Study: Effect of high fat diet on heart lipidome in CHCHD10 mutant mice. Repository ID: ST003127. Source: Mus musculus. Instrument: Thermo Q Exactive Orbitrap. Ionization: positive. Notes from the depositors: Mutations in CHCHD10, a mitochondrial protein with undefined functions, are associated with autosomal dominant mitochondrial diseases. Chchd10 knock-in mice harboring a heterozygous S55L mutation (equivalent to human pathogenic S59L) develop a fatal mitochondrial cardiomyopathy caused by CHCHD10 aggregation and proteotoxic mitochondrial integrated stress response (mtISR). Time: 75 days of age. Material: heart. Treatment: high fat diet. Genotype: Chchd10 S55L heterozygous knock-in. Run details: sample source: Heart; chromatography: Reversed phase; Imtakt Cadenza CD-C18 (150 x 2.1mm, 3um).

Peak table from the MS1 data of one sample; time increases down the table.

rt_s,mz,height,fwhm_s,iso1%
1258,832.6206,4.8e5,8,-
1258,553.3893,4.5e5,31,-
1258,996.3099,4.4e5,8,-
1258,800.5532,4.3e5,11,77
1258,631.4690,4.0e5,18,-
1258,783.5729,3.3e5,33,-
1258,868.6078,3.2e5,9,86
1259,768.6324,1.1e6,13,60
1259,773.5895,7.4e5,14,-
1259,822.6435,7.2e5,12,-
1259,717.5402,6.2e5,7,69
1259,903.7470,5.6e5,28,-
1259,743.5790,5.6e5,9,-
1259,771.6364,5.3e5,7,-
1259,907.6990,3.9e5,25,-
1260,627.5350,4.4e6,9,43
1260,707.5003,3.0e6,9,54
1260,649.5162,2.2e6,9,50
1260,669.5426,1.2e6,9,36
1260,341.3046,1.1e6,9,25
1260,670.5761,1.1e6,9,-
1260,794.6484,9.9e5,14,49
1260,909.7092,7.7e5,17,67
1260,902.6993,7.0e5,11,63
1260,675.5325,7.0e5,8,58
1260,665.4898,6.4e5,11,39
1260,609.5233,6.0e5,6,-
1262,761.5890,3.3e6,13,-
1262,644.5607,3.1e6,13,35
1262,683.5006,1.7e6,11,47
1262,653.5498,1.4e6,11,43
1262,929.7639,8.1e5,8,-
1262,850.6311,6.4e5,11,-
1262,799.6067,6.2e5,13,-
1262,696.5773,5.0e5,12,-
1263,756.6339,5.6e6,9,50
1263,562.5555,3.4e6,9,39
1263,580.5658,3.2e6,8,43
1263,800.6152,1.5e6,11,-
1263,602.5475,1.5e6,9,35
1263,645.5438,1.4e6,9,45
1263,777.5623,9.2e5,13,-
1263,389.3044,4.8e5,8,-
1263,716.6184,4.7e5,9,50
1263,818.5648,4.6e5,12,65
1264,806.6048,4.4e6,9,52
1264,624.5554,2.5e6,15,44
1264,709.5164,2.3e6,9,47
1264,650.5712,1.5e6,9,48
1264,671.5579,1.4e6,9,49
1264,803.5782,1.3e6,17,-
1264,828.6473,1.2e6,37,79
1264,629.5110,1.2e6,15,43
1264,655.5265,6.5e5,9,52
1264,632.5973,4.5e5,19,-
1264,664.6218,4.3e5,8,-
1264,931.6899,4.1e5,11,-
1265,758.6039,3.2e6,9,-
1265,796.5823,2.6e6,12,44
1265,770.5654,1.9e6,9,42
1265,612.5916,1.3e6,14,42
1265,828.5872,1.1e6,9,-
1265,829.5927,1.0e6,17,-
1265,902.7443,9.1e5,35,-
1265,740.6381,6.1e5,20,-
1265,490.4250,5.9e5,99,-
1265,894.7355,4.9e5,22,-
1265,634.5735,4.8e5,14,-
1265,854.6520,4.1e5,13,73
1266,587.5479,5.7e6,9,36
1266,638.6552,2.8e6,9,45
1266,624.6421,1.5e6,9,53
1266,609.6039,1.3e6,9,-
1266,623.6191,1.3e6,9,-
1266,838.6798,1.3e6,14,-
1266,1130.1250,1.3e6,7,80
1266,1152.1071,7.5e5,7,77
1266,982.7149,5.2e5,9,66
1266,745.6219,4.5e5,8,-
1266,310.3100,4.0e5,9,-
1266,899.6937,3.7e5,15,-
1267,610.6257,1.5e6,9,44
1267,824.6152,1.5e6,8,-
1267,603.5208,1.0e6,8,40
1267,710.5922,5.6e5,15,54
1267,960.7340,4.8e5,9,81
1267,736.6086,4.1e5,19,-
1267,618.5447,3.8e5,9,-
1267,623.5003,3.2e5,7,-
1269,764.6389,5.0e6,15,54
1269,728.6389,2.8e6,13,58
1269,588.5712,1.8e6,9,44
1269,769.5945,1.2e6,13,52
1269,733.5939,1.2e6,12,52
1269,925.7106,8.0e5,33,47
1269,876.6830,7.3e5,9,61
1269,1136.8016,6.1e5,9,69
1269,1158.7840,5.5e5,9,96
1269,856.6764,5.1e5,9,-
1269,558.4882,3.7e5,11,-
